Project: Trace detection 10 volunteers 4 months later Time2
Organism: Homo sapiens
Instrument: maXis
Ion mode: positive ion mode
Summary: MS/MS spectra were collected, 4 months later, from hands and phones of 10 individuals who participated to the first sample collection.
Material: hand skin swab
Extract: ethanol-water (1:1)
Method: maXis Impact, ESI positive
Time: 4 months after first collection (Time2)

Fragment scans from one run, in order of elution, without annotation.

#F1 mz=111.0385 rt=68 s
<ions>
  <Peak mz="97.030" intensity="999"/>
  <Peak mz="87.002" intensity="823"/>
  <Peak mz="79.015" intensity="420"/>
  <Peak mz="88.021" intensity="403"/>
  <Peak mz="82.011" intensity="392"/>
  <Peak mz="99.012" intensity="386"/>
  <Peak mz="100.007" intensity="363"/>
  <Peak mz="95.082" intensity="312"/>
  <Peak mz="102.033" intensity="278"/>
  <Peak mz="80.056" intensity="244"/>
  <Peak mz="106.016" intensity="238"/>
  <Peak mz="101.007" intensity="233"/>
  <Peak mz="100.065" intensity="176"/>
  <Peak mz="79.029" intensity="114"/>
</ions>

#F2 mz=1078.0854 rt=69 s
<ions>
  <Peak mz="157.082" intensity="999"/>
  <Peak mz="661.889" intensity="213"/>
  <Peak mz="728.244" intensity="206"/>
  <Peak mz="465.080" intensity="203"/>
  <Peak mz="409.120" intensity="192"/>
  <Peak mz="943.973" intensity="192"/>
  <Peak mz="944.996" intensity="179"/>
  <Peak mz="281.158" intensity="175"/>
  <Peak mz="922.014" intensity="161"/>
  <Peak mz="369.136" intensity="158"/>
  <Peak mz="493.188" intensity="158"/>
  <Peak mz="784.028" intensity="158"/>
  <Peak mz="610.418" intensity="155"/>
  <Peak mz="836.566" intensity="155"/>
  <Peak mz="792.050" intensity="144"/>
  <Peak mz="906.163" intensity="134"/>
  <Peak mz="1075.516" intensity="134"/>
  <Peak mz="604.101" intensity="130"/>
</ions>

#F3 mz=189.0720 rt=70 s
<ions>
  <Peak mz="146.061" intensity="999"/>
  <Peak mz="153.090" intensity="780"/>
  <Peak mz="180.106" intensity="676"/>
  <Peak mz="127.112" intensity="656"/>
  <Peak mz="158.081" intensity="656"/>
  <Peak mz="144.078" intensity="645"/>
  <Peak mz="121.976" intensity="583"/>
  <Peak mz="171.058" intensity="583"/>
  <Peak mz="173.118" intensity="562"/>
  <Peak mz="147.047" intensity="552"/>
  <Peak mz="162.052" intensity="552"/>
  <Peak mz="175.109" intensity="552"/>
  <Peak mz="171.100" intensity="531"/>
  <Peak mz="106.909" intensity="520"/>
  <Peak mz="115.962" intensity="520"/>
  <Peak mz="144.979" intensity="510"/>
  <Peak mz="137.056" intensity="479"/>
  <Peak mz="172.036" intensity="479"/>
</ions>

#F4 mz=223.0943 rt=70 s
<ions>
  <Peak mz="223.096" intensity="999"/>
  <Peak mz="198.135" intensity="439"/>
  <Peak mz="191.055" intensity="427"/>
  <Peak mz="180.127" intensity="403"/>
  <Peak mz="207.166" intensity="397"/>
  <Peak mz="206.113" intensity="349"/>
  <Peak mz="177.100" intensity="337"/>
  <Peak mz="179.119" intensity="331"/>
  <Peak mz="213.080" intensity="331"/>
  <Peak mz="166.089" intensity="325"/>
  <Peak mz="109.104" intensity="319"/>
  <Peak mz="159.058" intensity="313"/>
  <Peak mz="97.101" intensity="307"/>
  <Peak mz="167.040" intensity="301"/>
  <Peak mz="204.089" intensity="301"/>
  <Peak mz="211.138" intensity="301"/>
  <Peak mz="163.018" intensity="295"/>
  <Peak mz="210.170" intensity="295"/>
</ions>

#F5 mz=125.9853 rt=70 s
<ions>
  <Peak mz="84.959" intensity="999"/>
  <Peak mz="79.014" intensity="559"/>
  <Peak mz="113.965" intensity="490"/>
  <Peak mz="109.068" intensity="383"/>
  <Peak mz="107.086" intensity="377"/>
  <Peak mz="115.045" intensity="371"/>
  <Peak mz="80.994" intensity="283"/>
  <Peak mz="110.960" intensity="145"/>
  <Peak mz="125.988" intensity="50"/>
</ions>

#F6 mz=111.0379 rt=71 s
<ions>
  <Peak mz="91.052" intensity="999"/>
  <Peak mz="88.020" intensity="916"/>
  <Peak mz="97.009" intensity="833"/>
  <Peak mz="97.028" intensity="833"/>
  <Peak mz="100.039" intensity="819"/>
  <Peak mz="88.001" intensity="805"/>
  <Peak mz="91.020" intensity="791"/>
  <Peak mz="101.009" intensity="777"/>
  <Peak mz="79.014" intensity="763"/>
  <Peak mz="102.035" intensity="541"/>
  <Peak mz="100.019" intensity="513"/>
  <Peak mz="99.014" intensity="486"/>
  <Peak mz="91.075" intensity="83"/>
</ions>

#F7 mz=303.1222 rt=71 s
<ions>
  <Peak mz="137.061" intensity="999"/>
  <Peak mz="158.058" intensity="764"/>
  <Peak mz="192.182" intensity="678"/>
  <Peak mz="179.071" intensity="573"/>
  <Peak mz="301.133" intensity="565"/>
  <Peak mz="221.117" intensity="521"/>
  <Peak mz="245.076" intensity="513"/>
  <Peak mz="155.033" intensity="487"/>
  <Peak mz="97.026" intensity="478"/>
  <Peak mz="154.978" intensity="469"/>
  <Peak mz="153.096" intensity="443"/>
  <Peak mz="143.109" intensity="434"/>
  <Peak mz="135.041" intensity="426"/>
  <Peak mz="244.162" intensity="426"/>
  <Peak mz="286.171" intensity="426"/>
  <Peak mz="138.063" intensity="408"/>
  <Peak mz="217.072" intensity="408"/>
  <Peak mz="185.083" intensity="391"/>
</ions>

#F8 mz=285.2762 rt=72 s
<ions>
  <Peak mz="285.274" intensity="999"/>
  <Peak mz="263.998" intensity="646"/>
  <Peak mz="268.232" intensity="537"/>
  <Peak mz="199.063" intensity="512"/>
  <Peak mz="172.041" intensity="504"/>
  <Peak mz="196.078" intensity="504"/>
  <Peak mz="245.061" intensity="487"/>
  <Peak mz="245.841" intensity="479"/>
  <Peak mz="272.056" intensity="462"/>
  <Peak mz="171.032" intensity="445"/>
  <Peak mz="203.973" intensity="437"/>
  <Peak mz="246.066" intensity="428"/>
  <Peak mz="261.070" intensity="428"/>
  <Peak mz="187.163" intensity="420"/>
  <Peak mz="196.036" intensity="411"/>
  <Peak mz="153.049" intensity="395"/>
  <Peak mz="181.026" intensity="378"/>
  <Peak mz="207.103" intensity="378"/>
</ions>

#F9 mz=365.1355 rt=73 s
<ions>
  <Peak mz="183.101" intensity="999"/>
  <Peak mz="365.133" intensity="721"/>
  <Peak mz="338.129" intensity="634"/>
  <Peak mz="287.747" intensity="617"/>
  <Peak mz="305.072" intensity="599"/>
  <Peak mz="279.073" intensity="565"/>
  <Peak mz="304.138" intensity="556"/>
  <Peak mz="229.023" intensity="513"/>
  <Peak mz="155.102" intensity="504"/>
  <Peak mz="153.061" intensity="487"/>
  <Peak mz="154.936" intensity="487"/>
  <Peak mz="145.003" intensity="478"/>
  <Peak mz="233.076" intensity="478"/>
  <Peak mz="244.090" intensity="452"/>
  <Peak mz="204.909" intensity="426"/>
  <Peak mz="203.054" intensity="408"/>
  <Peak mz="321.158" intensity="408"/>
  <Peak mz="188.071" intensity="400"/>
</ions>

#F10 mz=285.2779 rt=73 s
<ions>
  <Peak mz="285.282" intensity="999"/>
  <Peak mz="256.055" intensity="527"/>
  <Peak mz="152.053" intensity="519"/>
  <Peak mz="101.063" intensity="512"/>
  <Peak mz="243.022" intensity="480"/>
  <Peak mz="266.998" intensity="464"/>
  <Peak mz="251.061" intensity="431"/>
  <Peak mz="249.141" intensity="424"/>
  <Peak mz="111.075" intensity="408"/>
  <Peak mz="171.048" intensity="392"/>
  <Peak mz="191.066" intensity="392"/>
  <Peak mz="265.040" intensity="392"/>
  <Peak mz="139.151" intensity="384"/>
  <Peak mz="151.076" intensity="384"/>
  <Peak mz="157.081" intensity="384"/>
  <Peak mz="97.064" intensity="376"/>
  <Peak mz="262.026" intensity="368"/>
  <Peak mz="259.054" intensity="360"/>
</ions>

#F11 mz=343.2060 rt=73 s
<ions>
  <Peak mz="183.098" intensity="999"/>
  <Peak mz="163.071" intensity="343"/>
  <Peak mz="218.070" intensity="288"/>
  <Peak mz="164.082" intensity="275"/>
  <Peak mz="319.996" intensity="271"/>
  <Peak mz="157.076" intensity="237"/>
  <Peak mz="194.964" intensity="237"/>
  <Peak mz="218.020" intensity="237"/>
  <Peak mz="123.048" intensity="229"/>
  <Peak mz="184.101" intensity="229"/>
  <Peak mz="224.039" intensity="224"/>
  <Peak mz="283.157" intensity="224"/>
  <Peak mz="315.081" intensity="220"/>
  <Peak mz="299.160" intensity="207"/>
  <Peak mz="197.051" intensity="186"/>
  <Peak mz="283.060" intensity="186"/>
  <Peak mz="297.109" intensity="186"/>
  <Peak mz="265.144" intensity="182"/>
</ions>

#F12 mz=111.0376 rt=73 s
<ions>
  <Peak mz="79.016" intensity="999"/>
  <Peak mz="88.005" intensity="352"/>
  <Peak mz="101.023" intensity="336"/>
  <Peak mz="102.025" intensity="321"/>
  <Peak mz="100.011" intensity="316"/>
  <Peak mz="109.012" intensity="311"/>
  <Peak mz="88.023" intensity="296"/>
  <Peak mz="97.011" intensity="285"/>
  <Peak mz="91.029" intensity="255"/>
  <Peak mz="111.039" intensity="214"/>
  <Peak mz="99.010" intensity="178"/>
  <Peak mz="100.871" intensity="168"/>
</ions>

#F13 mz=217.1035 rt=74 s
<ions>
  <Peak mz="217.105" intensity="999"/>
  <Peak mz="174.009" intensity="257"/>
  <Peak mz="198.123" intensity="253"/>
  <Peak mz="163.074" intensity="249"/>
  <Peak mz="189.123" intensity="249"/>
  <Peak mz="159.106" intensity="244"/>
  <Peak mz="174.994" intensity="244"/>
  <Peak mz="114.052" intensity="240"/>
  <Peak mz="171.079" intensity="240"/>
  <Peak mz="199.133" intensity="240"/>
  <Peak mz="187.136" intensity="236"/>
  <Peak mz="194.909" intensity="236"/>
  <Peak mz="213.129" intensity="236"/>
  <Peak mz="83.087" intensity="231"/>
  <Peak mz="147.990" intensity="231"/>
  <Peak mz="200.108" intensity="231"/>
  <Peak mz="126.098" intensity="222"/>
  <Peak mz="166.007" intensity="214"/>
</ions>

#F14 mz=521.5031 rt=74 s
<ions>
  <Peak mz="188.065" intensity="999"/>
  <Peak mz="276.029" intensity="834"/>
  <Peak mz="311.143" intensity="686"/>
  <Peak mz="285.015" intensity="582"/>
  <Peak mz="498.494" intensity="573"/>
  <Peak mz="250.906" intensity="565"/>
  <Peak mz="381.053" intensity="565"/>
  <Peak mz="498.988" intensity="556"/>
  <Peak mz="340.027" intensity="547"/>
  <Peak mz="299.140" intensity="539"/>
  <Peak mz="337.109" intensity="530"/>
  <Peak mz="141.097" intensity="521"/>
  <Peak mz="511.535" intensity="521"/>
  <Peak mz="500.499" intensity="495"/>
  <Peak mz="241.046" intensity="478"/>
  <Peak mz="373.085" intensity="478"/>
  <Peak mz="507.501" intensity="478"/>
  <Peak mz="473.179" intensity="469"/>
</ions>

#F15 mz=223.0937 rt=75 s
<ions>
  <Peak mz="223.095" intensity="999"/>
  <Peak mz="180.945" intensity="666"/>
  <Peak mz="183.093" intensity="659"/>
  <Peak mz="120.078" intensity="653"/>
  <Peak mz="159.966" intensity="438"/>
  <Peak mz="181.053" intensity="438"/>
  <Peak mz="173.910" intensity="418"/>
  <Peak mz="176.074" intensity="418"/>
  <Peak mz="207.065" intensity="411"/>
  <Peak mz="187.024" intensity="392"/>
  <Peak mz="198.142" intensity="372"/>
  <Peak mz="147.033" intensity="359"/>
  <Peak mz="211.082" intensity="353"/>
  <Peak mz="194.068" intensity="346"/>
  <Peak mz="141.054" intensity="340"/>
  <Peak mz="182.980" intensity="327"/>
  <Peak mz="211.033" intensity="327"/>
  <Peak mz="107.088" intensity="320"/>
</ions>

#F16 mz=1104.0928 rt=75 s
<ions>
  <Peak mz="183.098" intensity="999"/>
  <Peak mz="181.082" intensity="323"/>
  <Peak mz="944.031" intensity="180"/>
  <Peak mz="184.116" intensity="150"/>
  <Peak mz="549.861" intensity="126"/>
  <Peak mz="872.406" intensity="126"/>
  <Peak mz="462.388" intensity="124"/>
  <Peak mz="584.591" intensity="122"/>
  <Peak mz="1006.673" intensity="111"/>
  <Peak mz="923.776" intensity="109"/>
  <Peak mz="482.843" intensity="101"/>
  <Peak mz="943.971" intensity="98"/>
  <Peak mz="565.909" intensity="96"/>
  <Peak mz="685.917" intensity="94"/>
  <Peak mz="857.451" intensity="94"/>
  <Peak mz="790.549" intensity="92"/>
  <Peak mz="548.872" intensity="88"/>
  <Peak mz="758.076" intensity="88"/>
</ions>

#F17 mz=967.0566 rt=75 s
<ions>
  <Peak mz="921.997" intensity="999"/>
  <Peak mz="565.994" intensity="351"/>
  <Peak mz="922.058" intensity="322"/>
  <Peak mz="837.054" intensity="276"/>
  <Peak mz="346.976" intensity="251"/>
  <Peak mz="514.220" intensity="238"/>
  <Peak mz="665.180" intensity="217"/>
  <Peak mz="780.987" intensity="217"/>
  <Peak mz="923.009" intensity="205"/>
  <Peak mz="516.864" intensity="192"/>
  <Peak mz="790.000" intensity="192"/>
  <Peak mz="964.817" intensity="188"/>
  <Peak mz="430.241" intensity="184"/>
  <Peak mz="585.029" intensity="184"/>
  <Peak mz="787.039" intensity="184"/>
  <Peak mz="923.070" intensity="180"/>
  <Peak mz="502.183" intensity="176"/>
  <Peak mz="703.980" intensity="171"/>
</ions>

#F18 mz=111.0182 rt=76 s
<ions>
  <Peak mz="91.027" intensity="999"/>
  <Peak mz="88.022" intensity="993"/>
  <Peak mz="102.031" intensity="861"/>
  <Peak mz="100.009" intensity="829"/>
  <Peak mz="79.016" intensity="716"/>
  <Peak mz="97.025" intensity="427"/>
  <Peak mz="109.023" intensity="371"/>
  <Peak mz="100.987" intensity="358"/>
  <Peak mz="101.009" intensity="358"/>
  <Peak mz="89.007" intensity="352"/>
  <Peak mz="88.005" intensity="333"/>
  <Peak mz="97.989" intensity="314"/>
  <Peak mz="99.010" intensity="314"/>
  <Peak mz="83.043" intensity="283"/>
  <Peak mz="99.965" intensity="107"/>
  <Peak mz="100.033" intensity="94"/>
  <Peak mz="100.047" intensity="88"/>
</ions>

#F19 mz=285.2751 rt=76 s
<ions>
  <Peak mz="285.272" intensity="999"/>
  <Peak mz="159.143" intensity="503"/>
  <Peak mz="268.124" intensity="433"/>
  <Peak mz="155.035" intensity="412"/>
  <Peak mz="197.048" intensity="412"/>
  <Peak mz="261.240" intensity="412"/>
  <Peak mz="85.100" intensity="405"/>
  <Peak mz="235.077" intensity="405"/>
  <Peak mz="139.043" intensity="391"/>
  <Peak mz="143.102" intensity="391"/>
  <Peak mz="177.116" intensity="384"/>
  <Peak mz="237.074" intensity="384"/>
  <Peak mz="171.068" intensity="377"/>
  <Peak mz="220.895" intensity="377"/>
  <Peak mz="144.120" intensity="363"/>
  <Peak mz="263.084" intensity="363"/>
  <Peak mz="209.198" intensity="356"/>
  <Peak mz="154.063" intensity="349"/>
</ions>

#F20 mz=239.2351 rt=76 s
<ions>
  <Peak mz="197.113" intensity="999"/>
  <Peak mz="163.081" intensity="873"/>
  <Peak mz="205.119" intensity="873"/>
  <Peak mz="95.054" intensity="830"/>
  <Peak mz="98.971" intensity="816"/>
  <Peak mz="125.983" intensity="816"/>
  <Peak mz="199.116" intensity="816"/>
  <Peak mz="217.063" intensity="816"/>
  <Peak mz="139.113" intensity="788"/>
  <Peak mz="195.081" intensity="717"/>
  <Peak mz="158.962" intensity="689"/>
  <Peak mz="181.088" intensity="689"/>
  <Peak mz="99.078" intensity="675"/>
  <Peak mz="215.062" intensity="647"/>
  <Peak mz="166.084" intensity="633"/>
  <Peak mz="187.111" intensity="577"/>
  <Peak mz="167.078" intensity="450"/>
  <Peak mz="151.139" intensity="366"/>
</ions>

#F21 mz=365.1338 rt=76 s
<ions>
  <Peak mz="365.132" intensity="999"/>
  <Peak mz="183.095" intensity="550"/>
  <Peak mz="99.119" intensity="414"/>
  <Peak mz="88.117" intensity="394"/>
  <Peak mz="214.062" intensity="389"/>
  <Peak mz="304.054" intensity="333"/>
  <Peak mz="142.968" intensity="323"/>
  <Peak mz="188.073" intensity="308"/>
  <Peak mz="204.032" intensity="303"/>
  <Peak mz="134.999" intensity="298"/>
  <Peak mz="342.247" intensity="282"/>
  <Peak mz="184.112" intensity="272"/>
  <Peak mz="298.015" intensity="272"/>
  <Peak mz="321.140" intensity="267"/>
  <Peak mz="207.062" intensity="262"/>
  <Peak mz="199.059" intensity="252"/>
  <Peak mz="265.140" intensity="247"/>
  <Peak mz="345.039" intensity="247"/>
</ions>

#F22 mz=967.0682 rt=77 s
<ions>
  <Peak mz="922.006" intensity="999"/>
  <Peak mz="453.949" intensity="517"/>
  <Peak mz="594.643" intensity="517"/>
  <Peak mz="611.430" intensity="428"/>
  <Peak mz="923.022" intensity="421"/>
  <Peak mz="342.939" intensity="415"/>
  <Peak mz="572.985" intensity="394"/>
  <Peak mz="789.988" intensity="394"/>
  <Peak mz="922.989" intensity="394"/>
  <Peak mz="924.002" intensity="326"/>
  <Peak mz="238.959" intensity="292"/>
  <Peak mz="448.736" intensity="292"/>
  <Peak mz="737.072" intensity="292"/>
  <Peak mz="424.022" intensity="285"/>
  <Peak mz="923.002" intensity="285"/>
  <Peak mz="677.979" intensity="279"/>
  <Peak mz="798.993" intensity="279"/>
  <Peak mz="250.912" intensity="258"/>
</ions>

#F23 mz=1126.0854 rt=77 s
<ions>
  <Peak mz="205.096" intensity="999"/>
  <Peak mz="188.071" intensity="828"/>
  <Peak mz="467.378" intensity="506"/>
  <Peak mz="206.098" intensity="493"/>
  <Peak mz="751.035" intensity="453"/>
  <Peak mz="118.059" intensity="421"/>
  <Peak mz="207.062" intensity="388"/>
  <Peak mz="431.055" intensity="381"/>
  <Peak mz="696.990" intensity="375"/>
  <Peak mz="922.005" intensity="375"/>
  <Peak mz="678.950" intensity="361"/>
  <Peak mz="159.088" intensity="322"/>
  <Peak mz="677.954" intensity="315"/>
  <Peak mz="189.078" intensity="309"/>
  <Peak mz="366.239" intensity="309"/>
  <Peak mz="624.108" intensity="309"/>
  <Peak mz="753.934" intensity="309"/>
  <Peak mz="837.002" intensity="309"/>
</ions>

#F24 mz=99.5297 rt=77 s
<ions>
  <Peak mz="88.024" intensity="999"/>
  <Peak mz="79.002" intensity="258"/>
  <Peak mz="97.011" intensity="226"/>
  <Peak mz="91.027" intensity="218"/>
  <Peak mz="82.011" intensity="211"/>
  <Peak mz="88.001" intensity="204"/>
  <Peak mz="82.989" intensity="179"/>
  <Peak mz="97.983" intensity="143"/>
  <Peak mz="90.999" intensity="64"/>
  <Peak mz="79.014" intensity="47"/>
</ions>

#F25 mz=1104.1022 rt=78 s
<ions>
  <Peak mz="183.098" intensity="999"/>
  <Peak mz="181.085" intensity="218"/>
  <Peak mz="647.356" intensity="135"/>
  <Peak mz="806.205" intensity="135"/>
  <Peak mz="547.530" intensity="133"/>
  <Peak mz="375.132" intensity="128"/>
  <Peak mz="876.909" intensity="128"/>
  <Peak mz="184.106" intensity="122"/>
  <Peak mz="1059.993" intensity="115"/>
  <Peak mz="968.226" intensity="113"/>
  <Peak mz="632.099" intensity="109"/>
  <Peak mz="791.972" intensity="102"/>
  <Peak mz="207.057" intensity="100"/>
  <Peak mz="743.696" intensity="98"/>
  <Peak mz="185.102" intensity="96"/>
  <Peak mz="598.532" intensity="96"/>
  <Peak mz="943.960" intensity="94"/>
  <Peak mz="1078.402" intensity="94"/>
</ions>

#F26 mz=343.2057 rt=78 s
<ions>
  <Peak mz="183.099" intensity="999"/>
  <Peak mz="163.072" intensity="327"/>
  <Peak mz="275.052" intensity="193"/>
  <Peak mz="169.047" intensity="190"/>
  <Peak mz="255.059" intensity="187"/>
  <Peak mz="315.172" intensity="178"/>
  <Peak mz="221.034" intensity="166"/>
  <Peak mz="223.086" intensity="164"/>
  <Peak mz="164.072" intensity="152"/>
  <Peak mz="254.132" intensity="152"/>
  <Peak mz="341.268" intensity="152"/>
  <Peak mz="157.021" intensity="149"/>
  <Peak mz="214.025" intensity="149"/>
  <Peak mz="184.099" intensity="146"/>
  <Peak mz="286.145" intensity="146"/>
  <Peak mz="209.069" intensity="143"/>
  <Peak mz="279.092" intensity="140"/>
  <Peak mz="107.092" intensity="131"/>
</ions>

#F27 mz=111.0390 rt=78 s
<ions>
  <Peak mz="91.029" intensity="999"/>
  <Peak mz="86.996" intensity="465"/>
  <Peak mz="78.995" intensity="458"/>
  <Peak mz="97.032" intensity="423"/>
  <Peak mz="88.021" intensity="291"/>
  <Peak mz="99.008" intensity="270"/>
  <Peak mz="108.919" intensity="194"/>
  <Peak mz="100.963" intensity="180"/>
  <Peak mz="97.007" intensity="166"/>
</ions>

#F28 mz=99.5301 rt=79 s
<ions>
  <Peak mz="88.025" intensity="999"/>
  <Peak mz="97.029" intensity="754"/>
  <Peak mz="98.007" intensity="587"/>
  <Peak mz="79.016" intensity="561"/>
  <Peak mz="97.006" intensity="456"/>
  <Peak mz="91.029" intensity="421"/>
  <Peak mz="91.048" intensity="421"/>
  <Peak mz="92.044" intensity="280"/>
  <Peak mz="88.001" intensity="237"/>
  <Peak mz="92.078" intensity="219"/>
  <Peak mz="95.027" intensity="193"/>
</ions>

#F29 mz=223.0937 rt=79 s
<ions>
  <Peak mz="223.092" intensity="999"/>
  <Peak mz="183.099" intensity="596"/>
  <Peak mz="141.957" intensity="206"/>
  <Peak mz="198.933" intensity="206"/>
  <Peak mz="166.080" intensity="184"/>
  <Peak mz="85.102" intensity="181"/>
  <Peak mz="209.190" intensity="178"/>
  <Peak mz="127.074" intensity="174"/>
  <Peak mz="168.075" intensity="171"/>
  <Peak mz="182.964" intensity="162"/>
  <Peak mz="159.969" intensity="155"/>
  <Peak mz="206.075" intensity="146"/>
  <Peak mz="153.093" intensity="143"/>
  <Peak mz="181.081" intensity="136"/>
  <Peak mz="146.100" intensity="133"/>
  <Peak mz="194.009" intensity="120"/>
  <Peak mz="187.144" intensity="117"/>
  <Peak mz="200.976" intensity="92"/>
</ions>

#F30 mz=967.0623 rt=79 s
<ions>
  <Peak mz="922.008" intensity="999"/>
  <Peak mz="923.007" intensity="515"/>
  <Peak mz="636.550" intensity="415"/>
  <Peak mz="311.052" intensity="384"/>
  <Peak mz="271.930" intensity="337"/>
  <Peak mz="433.956" intensity="321"/>
  <Peak mz="677.976" intensity="310"/>
  <Peak mz="322.879" intensity="284"/>
  <Peak mz="354.816" intensity="273"/>
  <Peak mz="679.964" intensity="268"/>
  <Peak mz="341.934" intensity="263"/>
  <Peak mz="451.772" intensity="263"/>
  <Peak mz="657.946" intensity="247"/>
  <Peak mz="789.966" intensity="237"/>
  <Peak mz="245.922" intensity="226"/>
  <Peak mz="678.976" intensity="226"/>
  <Peak mz="339.946" intensity="216"/>
  <Peak mz="736.316" intensity="216"/>
</ions>
